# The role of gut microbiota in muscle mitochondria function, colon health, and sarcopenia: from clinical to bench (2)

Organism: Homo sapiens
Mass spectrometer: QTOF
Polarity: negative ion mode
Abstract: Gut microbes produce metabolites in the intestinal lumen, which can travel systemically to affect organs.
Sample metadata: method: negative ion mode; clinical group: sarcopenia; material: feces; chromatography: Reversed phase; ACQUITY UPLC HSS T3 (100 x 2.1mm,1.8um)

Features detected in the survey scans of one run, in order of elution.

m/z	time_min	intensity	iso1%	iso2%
214.020	0.74	7.6e2	-	-
315.038	0.74	7.6e2	-	-
245.043	0.74	5.8e2	-	-
216.135	0.74	3.5e2	-	-
261.028	0.74	1.7e3	-	-
110.985	0.74	1.6e3	-	-
255.018	0.74	1.4e3	-	-
199.028	0.74	1.3e3	-	-
306.082	0.74	1.2e3	-	-
155.002	0.74	1.1e3	-	-
308.098	0.74	6.5e2	-	-
300.040	0.74	4.5e2	-	-
152.002	0.74	3.8e2	-	-
250.093	0.74	3.0e2	-	-
178.978	0.75	1.6e3	-	-
377.084	0.75	1.2e3	-	-
244.015	0.75	1.1e3	-	-
192.958	0.75	8.4e2	-	-
404.087	0.75	8.3e2	-	-
152.986	0.75	7.4e2	-	-
209.012	0.75	6.3e2	-	-
207.051	0.75	4.7e2	-	-
132.946	0.75	4.0e2	-	-
387.061	0.75	3.1e2	-	-
300.126	0.76	1.0e3	-	-
173.013	0.76	8.8e2	-	-
326.013	0.76	7.6e2	-	-
325.160	0.76	6.6e2	-	-
121.067	0.76	5.1e2	-	-
175.072	0.76	4.8e2	-	-
210.991	0.76	4.6e2	-	-
325.000	0.76	4.4e2	-	-
225.007	0.76	4.3e2	-	-
374.991	0.76	4.1e2	-	-
399.114	0.76	4.0e2	-	-
204.051	0.76	3.9e2	-	-
219.099	0.76	3.8e2	-	-
312.054	0.76	3.7e2	-	-
309.024	0.76	3.4e2	-	-
168.028	0.77	1.4e3	-	-
145.062	0.77	1.1e3	-	-
343.123	0.77	6.3e2	-	-
95.014	0.77	6.0e2	-	-
262.074	0.77	5.9e2	-	-
328.017	0.77	5.8e2	-	-
236.992	0.77	5.8e2	-	-
158.039	0.77	4.2e2	-	-
401.129	0.77	3.6e2	-	-
246.028	0.77	3.3e2	-	-
478.982	0.78	1.6e3	-	-
194.997	0.78	1.4e3	-	-
202.068	0.78	1.4e3	-	-
494.957	0.78	1.3e3	-	-
463.007	0.78	9.1e2	-	-
170.044	0.78	7.7e2	-	-
281.978	0.78	7.0e2	-	-
336.969	0.78	6.7e2	-	-
218.039	0.78	6.5e2	-	-
314.980	0.78	6.2e2	-	-
256.088	0.78	6.1e2	-	-
266.004	0.78	5.9e2	-	-
326.169	0.79	1.1e3	-	-
200.055	0.79	8.5e2	-	-
342.144	0.79	7.6e2	-	-
238.991	0.79	7.3e2	-	-
226.156	0.79	6.8e2	-	-
434.946	0.79	6.2e2	-	-
223.020	0.79	5.7e2	-	-
154.062	0.79	9.5e2	-	-
167.083	0.79	9.0e2	-	-
227.114	0.79	7.9e2	-	-
231.098	0.79	7.2e2	-	-
181.071	0.80	1.5e3	-	-
317.146	0.80	1.3e3	-	-
142.051	0.80	1.2e3	-	-
130.088	0.80	9.6e2	-	-
223.138	0.80	9.5e2	-	-
424.229	0.80	6.9e2	-	-
129.067	0.80	6.3e2	-	-
124.041	0.80	5.8e2	-	-
286.129	0.80	5.5e2	-	-
287.132	0.80	5.3e2	-	-
149.101	0.80	5.2e2	-	-
305.135	0.80	5.0e2	-	-
268.118	0.80	3.8e2	-	-
55.019	0.80	3.8e2	-	-
385.134	0.81	1.6e3	-	-
220.082	0.81	1.6e3	-	-
274.140	0.81	1.4e3	-	-
144.067	0.81	1.4e3	-	-
479.198	0.81	1.3e3	-	-
327.129	0.81	1.3e3	-	-
110.073	0.81	1.3e3	-	-
149.046	0.81	1.1e3	-	-
280.103	0.81	9.5e2	-	-
376.160	0.81	7.5e2	-	-
239.114	0.81	7.2e2	-	-
339.139	0.81	7.1e2	-	-
335.146	0.81	7.1e2	-	-
195.087	0.81	6.5e2	-	-
